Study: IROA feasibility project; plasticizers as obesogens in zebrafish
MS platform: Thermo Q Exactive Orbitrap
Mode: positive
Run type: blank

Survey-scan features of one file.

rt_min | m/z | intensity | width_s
0.08 | 137.481 | 3.2e4 | 1
0.09 | 218.984 | 4.2e4 | 5
0.09 | 184.485 | 4.1e4 | 6
0.09 | 208.039 | 3.9e4 | 5
0.09 | 170.487 | 2.8e4 | 2
0.09 | 94.521 | 2.5e4 | 6
0.09 | 179.493 | 2.4e4 | 6
0.09 | 84.056 | 2.1e4 | 4
0.09 | 93.024 | 1.6e4 | 3
0.09 | 115.050 | 9.0e4 | 14
0.09 | 260.923 | 2.9e4 | 6
0.10 | 172.977 | 7.8e4 | 14
0.10 | 197.992 | 2.7e4 | 5
0.10 | 94.016 | 2.7e4 | 5
0.10 | 236.938 | 1.7e4 | 13
0.10 | 162.002 | 4.8e4 | 11
0.10 | 165.983 | 4.0e4 | 12
0.10 | 255.943 | 2.9e4 | 9
0.10 | 186.019 | 2.4e4 | 12
0.11 | 93.021 | 8.1e4 | 6
0.11 | 83.536 | 5.3e4 | 18
0.11 | 190.993 | 4.3e4 | 11
0.11 | 171.007 | 3.0e4 | 14
0.11 | 127.050 | 2.8e4 | 19
0.11 | 95.018 | 2.6e4 | 6
0.11 | 80.026 | 2.0e4 | 8
0.11 | 243.921 | 1.8e4 | 9
0.11 | 108.044 | 1.9e4 | 14
0.11 | 81.003 | 1.9e4 | 8
0.13 | 84.045 | 4.8e4 | 21
0.13 | 117.055 | 2.9e4 | 16
0.13 | 95.061 | 1.9e4 | 17
0.13 | 189.959 | 1.8e4 | 8
0.13 | 97.040 | 2.9e4 | 16
0.13 | 173.030 | 2.6e4 | 14
0.13 | 116.972 | 2.1e4 | 6
0.13 | 141.065 | 1.8e4 | 20
0.14 | 101.034 | 9.0e4 | 19
0.14 | 85.040 | 3.0e4 | 16
0.14 | 97.051 | 2.0e4 | 24
0.14 | 190.003 | 5.8e4 | 15
0.14 | 79.006 | 4.5e4 | 8
0.14 | 86.060 | 3.9e4 | 29
0.14 | 174.976 | 2.6e4 | 13
0.14 | 128.046 | 2.3e4 | 25
0.15 | 161.969 | 1.1e5 | 19
0.15 | 85.065 | 1.7e4 | 13
0.15 | 185.023 | 1.2e5 | 22
0.15 | 101.059 | 6.4e4 | 23
0.15 | 142.086 | 1.9e4 | 8
0.15 | 181.008 | 1.7e4 | 10
0.15 | 94.040 | 1.6e4 | 12
0.16 | 113.059 | 3.7e4 | 29
0.16 | 123.055 | 2.3e4 | 27
0.16 | 217.998 | 2.3e4 | 8
0.16 | 107.950 | 2.3e4 | 13
0.16 | 155.987 | 1.8e4 | 9
0.16 | 87.044 | 6.0e4 | 17
0.16 | 91.542 | 3.2e4 | 11
0.17 | 115.075 | 8.7e4 | 21
0.17 | 104.045 | 3.9e4 | 460
0.17 | 175.988 | 2.1e4 | 7
0.17 | 202.996 | 1.6e4 | 10
0.17 | 96.002 | 8.4e4 | 14
0.17 | 103.050 | 6.8e4 | 558
0.17 | 76.039 | 5.7e4 | 63
0.17 | 162.956 | 2.5e4 | 9
0.17 | 117.980 | 2.0e4 | 14
0.18 | 113.034 | 6.0e4 | 30
0.18 | 89.047 | 3.0e4 | 17
0.18 | 204.966 | 2.9e4 | 17
0.18 | 99.080 | 2.6e4 | 21
0.19 | 102.055 | 7.9e4 | 58
0.19 | 148.039 | 6.7e4 | 134
0.19 | 163.964 | 5.2e4 | 23
0.19 | 163.045 | 1.9e4 | 20
0.20 | 96.056 | 2.0e4 | 23
0.20 | 131.045 | 1.9e4 | 30
0.20 | 129.091 | 3.0e4 | 26
0.20 | 112.039 | 2.3e4 | 34
0.20 | 149.940 | 2.0e4 | 33
0.21 | 273.955 | 1.7e4 | 20
0.21 | 105.045 | 1.6e4 | 22
0.22 | 103.061 | 1.8e4 | 3
0.22 | 113.529 | 2.1e4 | 13
0.22 | 143.106 | 2.0e4 | 23
0.23 | 157.993 | 3.1e4 | 26
0.24 | 99.044 | 3.1e4 | 33
0.24 | 88.039 | 1.1e5 | 23
0.24 | 177.980 | 5.9e4 | 30
0.24 | 89.060 | 2.0e4 | 20
0.25 | 102.021 | 3.6e4 | 13
0.25 | 107.049 | 3.2e4 | 33
0.25 | 134.045 | 9.6e4 | 122
0.25 | 142.959 | 2.1e4 | 3
0.26 | 100.039 | 1.1e5 | 334
0.26 | 108.536 | 1.1e5 | 27
0.26 | 114.055 | 5.8e4 | 53
0.26 | 144.065 | 1.6e4 | 17
0.26 | 127.967 | 6.0e4 | 41
0.26 | 132.066 | 1.7e4 | 17
0.27 | 104.034 | 4.1e4 | 111
0.27 | 75.032 | 2.4e4 | 25
0.27 | 116.034 | 1.7e4 | 30
0.27 | 122.012 | 1.6e4 | 20
0.28 | 129.963 | 4.7e4 | 36
0.30 | 79.520 | 6.9e4 | 16
0.30 | 203.034 | 3.8e4 | 26
0.30 | 120.029 | 2.3e4 | 21
0.31 | 85.028 | 2.8e4 | 39
0.31 | 107.033 | 3.3e4 | 33
0.32 | 99.526 | 2.6e4 | 17
0.33 | 103.061 | 1.8e4 | 2
0.34 | 95.001 | 2.7e4 | 30
0.35 | 90.504 | 3.2e4 | 10
0.35 | 103.039 | 2.0e4 | 42
0.36 | 103.061 | 1.8e4 | 4
0.37 | 169.045 | 1.9e4 | 39
0.43 | 120.055 | 3.7e4 | 81
0.43 | 103.061 | 2.0e4 | 4
0.45 | 99.505 | 2.6e4 | 25
0.46 | 193.989 | 6.6e4 | 215
0.47 | 99.556 | 2.7e4 | 72
0.47 | 88.076 | 1.3e5 | 18
0.50 | 119.045 | 1.8e4 | 85
0.54 | 179.493 | 1.9e4 | 9
0.55 | 119.060 | 1.9e4 | 52
0.56 | 140.951 | 1.7e4 | 9
0.56 | 247.942 | 1.8e4 | 3
0.56 | 147.035 | 1.8e4 | 2
0.57 | 152.997 | 8.2e4 | 3
0.57 | 161.049 | 7.6e4 | 3
0.57 | 174.984 | 6.9e4 | 3
0.57 | 138.034 | 6.1e4 | 3
0.57 | 199.029 | 5.1e4 | 3
0.57 | 172.018 | 5.0e4 | 3
0.57 | 166.029 | 4.9e4 | 3
0.57 | 116.976 | 4.3e4 | 3
0.57 | 207.985 | 4.3e4 | 3
0.57 | 201.992 | 4.3e4 | 3
0.57 | 134.003 | 3.9e4 | 3
0.57 | 171.034 | 3.5e4 | 3
0.57 | 119.040 | 3.4e4 | 2
0.57 | 124.019 | 3.0e4 | 3
0.57 | 231.970 | 3.0e4 | 3
0.57 | 204.028 | 2.6e4 | 6
0.57 | 80.016 | 2.0e4 | 7
0.57 | 198.001 | 1.0e5 | 3
0.57 | 184.969 | 5.1e4 | 3
0.57 | 106.008 | 4.9e4 | 3
0.57 | 121.072 | 4.1e4 | 32
0.57 | 144.023 | 3.8e4 | 3
0.57 | 88.981 | 2.7e4 | 3
0.57 | 149.014 | 2.0e4 | 3
0.57 | 208.954 | 1.9e4 | 3
0.57 | 173.998 | 1.9e4 | 3
0.57 | 225.996 | 1.8e4 | 3
0.57 | 162.034 | 1.6e4 | 2
0.58 | 134.987 | 9.9e4 | 3
0.58 | 90.550 | 4.3e4 | 5
0.58 | 121.051 | 3.2e4 | 84
0.58 | 102.989 | 2.0e4 | 4
0.58 | 72.009 | 1.8e4 | 5
0.58 | 179.990 | 1.7e4 | 3
0.59 | 140.961 | 7.9e4 | 3
0.59 | 90.504 | 4.7e4 | 7
0.59 | 233.967 | 4.0e4 | 2
0.59 | 70.514 | 3.0e4 | 11
0.59 | 139.018 | 2.1e4 | 4
0.59 | 99.003 | 1.2e5 | 3
0.59 | 126.990 | 1.2e5 | 13
0.59 | 190.979 | 1.1e5 | 3
0.59 | 79.520 | 1.1e5 | 14
0.59 | 151.950 | 1.1e5 | 3
0.59 | 104.008 | 1.0e5 | 3
0.59 | 173.030 | 8.2e4 | 3
0.59 | 167.963 | 7.5e4 | 3
0.59 | 153.948 | 7.1e4 | 3
0.59 | 126.998 | 6.7e4 | 3
0.59 | 91.524 | 6.0e4 | 14
0.59 | 163.045 | 5.8e4 | 3
0.59 | 169.960 | 4.5e4 | 3
0.59 | 90.502 | 4.4e4 | 14
0.59 | 176.980 | 4.3e4 | 3
0.59 | 199.997 | 4.3e4 | 3
0.59 | 97.534 | 4.2e4 | 7
0.59 | 181.987 | 4.0e4 | 3
0.59 | 194.974 | 3.8e4 | 3
0.59 | 158.972 | 3.5e4 | 4
0.59 | 171.959 | 3.3e4 | 3
0.59 | 94.045 | 3.1e4 | 3
0.59 | 98.471 | 2.9e4 | 3
0.59 | 107.476 | 2.9e4 | 4
0.59 | 140.030 | 2.5e4 | 3
0.59 | 121.035 | 2.5e4 | 2
0.59 | 130.492 | 2.1e4 | 3
0.59 | 164.029 | 2.0e4 | 3
0.59 | 104.030 | 2.0e4 | 5
0.59 | 93.024 | 1.6e4 | 4
0.60 | 192.976 | 6.8e4 | 3
